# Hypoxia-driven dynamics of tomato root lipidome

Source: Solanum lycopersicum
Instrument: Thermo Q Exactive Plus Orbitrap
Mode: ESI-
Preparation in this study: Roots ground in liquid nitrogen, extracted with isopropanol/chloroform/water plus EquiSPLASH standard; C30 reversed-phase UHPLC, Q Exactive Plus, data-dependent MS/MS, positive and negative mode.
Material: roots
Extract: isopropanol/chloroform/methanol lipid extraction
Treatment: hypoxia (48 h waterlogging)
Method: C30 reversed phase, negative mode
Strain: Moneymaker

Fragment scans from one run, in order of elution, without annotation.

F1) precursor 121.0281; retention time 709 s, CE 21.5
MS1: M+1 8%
66.6555;0.023
68.2845;0.024
70.8397;0.121
94.0283;0.054
121.0281;1.000

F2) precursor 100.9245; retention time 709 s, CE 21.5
57.0331;0.023
100.9245;1.000

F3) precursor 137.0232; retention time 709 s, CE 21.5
93.0330;0.817
93.0440;0.193
137.0231;1.000

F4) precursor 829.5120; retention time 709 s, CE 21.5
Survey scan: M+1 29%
68.9938;0.025
100.8598;0.025
112.9838;0.178
118.8918;0.022
383.8064;0.026
742.8541;0.032
829.5139;1.000

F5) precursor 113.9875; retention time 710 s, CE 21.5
68.9942;1.000
69.9976;0.863
70.0283;0.039
76.8940;0.030
90.0254;0.032
97.9299;0.177
113.9874;0.213

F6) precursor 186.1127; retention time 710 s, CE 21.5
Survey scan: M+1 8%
56.8982;0.024
125.0958;0.622
127.9422;0.021
136.0795;0.024
142.8968;0.073
158.8918;0.106
186.1127;1.000

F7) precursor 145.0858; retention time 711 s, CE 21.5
83.0486;0.081
99.0801;0.042
99.9241;0.057
100.9321;0.354
101.0592;0.077
101.9323;0.046
115.9193;1.000
116.9194;0.099
116.9273;0.031
145.0856;0.062

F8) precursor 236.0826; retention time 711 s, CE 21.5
91.9300;0.228
103.9187;0.459
174.0081;0.306
176.0240;0.889
178.0401;1.000
190.9269;0.208
236.0836;0.290

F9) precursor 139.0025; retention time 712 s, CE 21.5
111.0074;1.000
139.0026;0.888

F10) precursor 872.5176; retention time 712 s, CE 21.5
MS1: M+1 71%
100.9322;0.158
115.9193;0.426
158.9743;1.000

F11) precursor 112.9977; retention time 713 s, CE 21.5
68.9942;1.000

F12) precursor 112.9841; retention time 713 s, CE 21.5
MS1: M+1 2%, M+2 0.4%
68.9942;1.000
112.9842;0.103

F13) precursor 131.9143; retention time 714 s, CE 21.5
70.9382;0.060
99.9240;0.072
100.9322;0.047
115.9193;1.000

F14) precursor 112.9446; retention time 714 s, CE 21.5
68.9942;1.000

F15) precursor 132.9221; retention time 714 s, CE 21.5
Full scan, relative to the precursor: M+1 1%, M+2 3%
100.9321;0.054
115.9193;1.000
116.9195;0.054
132.9221;0.194

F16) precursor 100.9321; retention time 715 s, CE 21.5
99.9243;0.368
100.9003;0.006
100.9245;0.375
100.9321;1.000
100.9671;0.008
101.0231;0.008

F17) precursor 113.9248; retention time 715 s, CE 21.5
68.9942;0.512
69.9976;0.400
70.0281;0.025
72.0357;0.015
97.9297;0.089
105.8680;0.014
113.9249;1.000

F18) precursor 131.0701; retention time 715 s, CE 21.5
85.0642;0.280
87.0436;0.639
99.9243;0.462
113.9249;1.000
120.9905;0.086
131.0699;0.512

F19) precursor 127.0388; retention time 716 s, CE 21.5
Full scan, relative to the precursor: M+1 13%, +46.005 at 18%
58.9612;0.188
61.0348;0.255
70.8984;1.000
70.9027;0.360
83.0485;0.720
127.0388;0.403

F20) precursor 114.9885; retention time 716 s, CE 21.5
68.9942;0.158
70.9003;0.101
97.9298;0.124
99.9243;1.000
114.9882;0.035

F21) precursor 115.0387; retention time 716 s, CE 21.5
68.9942;0.208
97.9298;0.086
99.9243;1.000

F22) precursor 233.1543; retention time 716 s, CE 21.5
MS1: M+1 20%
83.0485;0.020
97.0641;0.009
104.9389;0.008
159.0641;0.010
172.1301;0.010
188.9426;0.018
200.9404;0.010
233.1539;1.000

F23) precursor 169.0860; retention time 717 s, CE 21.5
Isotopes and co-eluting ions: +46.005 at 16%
71.0486;0.070
97.0644;0.099
116.1087;0.032
125.0600;0.086
125.0958;1.000
126.0992;0.048
135.0108;0.035
169.0861;0.469

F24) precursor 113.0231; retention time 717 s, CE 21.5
68.9942;1.000

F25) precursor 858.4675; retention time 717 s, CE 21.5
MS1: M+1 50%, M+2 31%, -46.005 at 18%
71.0568;0.061
71.0608;0.038
87.0190;0.020
100.9322;0.270
112.9843;0.053
115.9193;0.819
144.9223;1.000
144.9590;0.171
239.9753;0.024
243.1509;0.025
300.2336;0.022
452.0995;0.026
614.1089;0.028
628.5326;0.025
840.4138;0.030

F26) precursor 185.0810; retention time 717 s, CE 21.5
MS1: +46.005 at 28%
69.9396;1.000
97.0642;0.106
100.9993;0.085
123.0798;0.163
125.0957;0.256
138.8717;0.082
140.8986;0.463
141.0535;0.076
141.0908;0.933
156.8936;0.684
179.1815;0.085
185.0812;0.918

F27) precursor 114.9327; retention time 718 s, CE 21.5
68.9942;0.159
79.9501;0.020
97.9299;0.101
99.9243;0.725
114.9327;1.000

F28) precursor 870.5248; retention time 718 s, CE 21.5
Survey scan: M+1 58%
98.9376;0.170
113.9249;0.432
156.9799;1.000
158.8923;0.030

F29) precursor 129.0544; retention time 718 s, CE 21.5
75.0838;0.232
83.8962;0.235
85.0280;1.000
97.8765;0.232
99.9242;0.796
101.0227;0.518
129.0545;0.393

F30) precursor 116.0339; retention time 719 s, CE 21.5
71.0931;0.065
99.9243;1.000

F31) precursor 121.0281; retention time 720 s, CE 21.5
94.0283;0.051
107.0976;0.021
121.0281;1.000

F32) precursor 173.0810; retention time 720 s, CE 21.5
59.0122;0.078
75.0071;0.023
96.9534;0.021
99.9242;0.073
111.0802;0.573
112.0836;0.028
115.9193;0.089
116.9272;0.120
127.1120;0.059
129.0544;0.026
129.0909;0.038
173.0810;1.000

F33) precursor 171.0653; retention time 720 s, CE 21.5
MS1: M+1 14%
66.0371;0.063
72.9282;0.073
109.0646;0.099
111.0797;0.095
127.0751;1.000
127.1115;0.082
171.0657;0.411

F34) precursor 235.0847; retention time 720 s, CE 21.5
72.0923;0.263
90.9320;0.464
103.9187;0.508
106.9266;0.342
128.9842;0.328
145.0160;1.000
146.9583;0.395
202.9387;0.459

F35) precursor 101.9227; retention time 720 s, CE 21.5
54.0078;0.035
56.9464;0.030
57.0045;0.033
57.0333;0.035
60.0084;0.031
99.9243;1.000
101.9227;0.535

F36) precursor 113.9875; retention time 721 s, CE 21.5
59.0486;0.049
68.9942;1.000
69.9976;0.925
97.9299;0.259
113.9877;0.239

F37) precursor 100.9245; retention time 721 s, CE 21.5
57.0329;0.018
100.9246;1.000

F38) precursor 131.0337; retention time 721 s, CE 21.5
70.9405;0.066
85.0644;0.200
87.0437;0.588
99.9243;0.362
106.9886;0.073
113.9247;1.000
131.0338;0.286

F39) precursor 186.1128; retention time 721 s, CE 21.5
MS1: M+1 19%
55.9541;0.021
66.0814;0.020
125.0959;0.599
142.0937;0.039
142.8969;0.056
158.8918;0.090
186.1126;1.000

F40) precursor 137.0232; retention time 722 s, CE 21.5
60.0344;0.106
93.0332;0.811
137.0230;1.000

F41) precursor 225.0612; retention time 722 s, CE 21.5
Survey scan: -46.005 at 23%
59.0122;0.226
89.0227;0.179
160.1653;0.170
163.8866;0.504
164.8942;0.612
192.8898;1.000

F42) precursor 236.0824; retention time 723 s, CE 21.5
70.0743;0.672
70.0786;0.362
91.9300;0.241
103.9188;0.293
104.1332;0.093
145.9305;0.138
174.0085;0.296
176.0238;0.716
178.0396;1.000
203.9408;0.135
236.0823;0.264

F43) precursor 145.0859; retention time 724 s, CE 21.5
70.9450;0.062
83.0486;0.039
99.0800;0.038
99.9246;0.054
100.9322;0.535
101.0594;0.076
101.9323;0.044
115.9193;1.000
116.9194;0.123
116.9272;0.041
145.0857;0.048

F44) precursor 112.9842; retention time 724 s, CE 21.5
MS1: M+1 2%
68.9942;1.000
112.9842;0.093

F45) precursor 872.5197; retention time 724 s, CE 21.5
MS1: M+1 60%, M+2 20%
100.9321;0.180
115.9193;0.420
158.9744;1.000

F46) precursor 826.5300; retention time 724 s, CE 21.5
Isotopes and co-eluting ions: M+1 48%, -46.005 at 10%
68.9942;0.117
112.9842;1.000

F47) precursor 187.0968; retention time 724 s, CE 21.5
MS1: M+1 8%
52.9650;0.012
59.0122;0.014
97.0642;0.013
125.0959;0.525
126.0994;0.021
140.9052;0.014
142.8974;0.044
143.1064;0.023
143.8978;0.051
158.8921;0.040
159.8931;0.070
169.0862;0.022
187.0968;1.000

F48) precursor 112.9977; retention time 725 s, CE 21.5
68.9942;1.000

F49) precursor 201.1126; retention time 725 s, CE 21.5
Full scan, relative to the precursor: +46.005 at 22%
99.9243;0.113
106.8948;0.064
139.1112;0.084
156.8939;0.151
157.0866;0.063
159.8918;0.066
197.9248;0.053
201.1125;1.000

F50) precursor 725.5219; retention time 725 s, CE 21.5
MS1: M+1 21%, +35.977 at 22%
125.0959;0.103
187.0970;0.084
261.1343;0.039
265.2171;0.208
266.2199;0.148
275.3236;0.035
279.2329;0.344
280.2364;0.274
431.2256;0.059
538.1992;0.037
555.4261;0.089
725.5157;1.000

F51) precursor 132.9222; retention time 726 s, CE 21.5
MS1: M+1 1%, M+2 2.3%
100.9322;0.060
115.9193;1.000
116.9195;0.051
132.9222;0.200
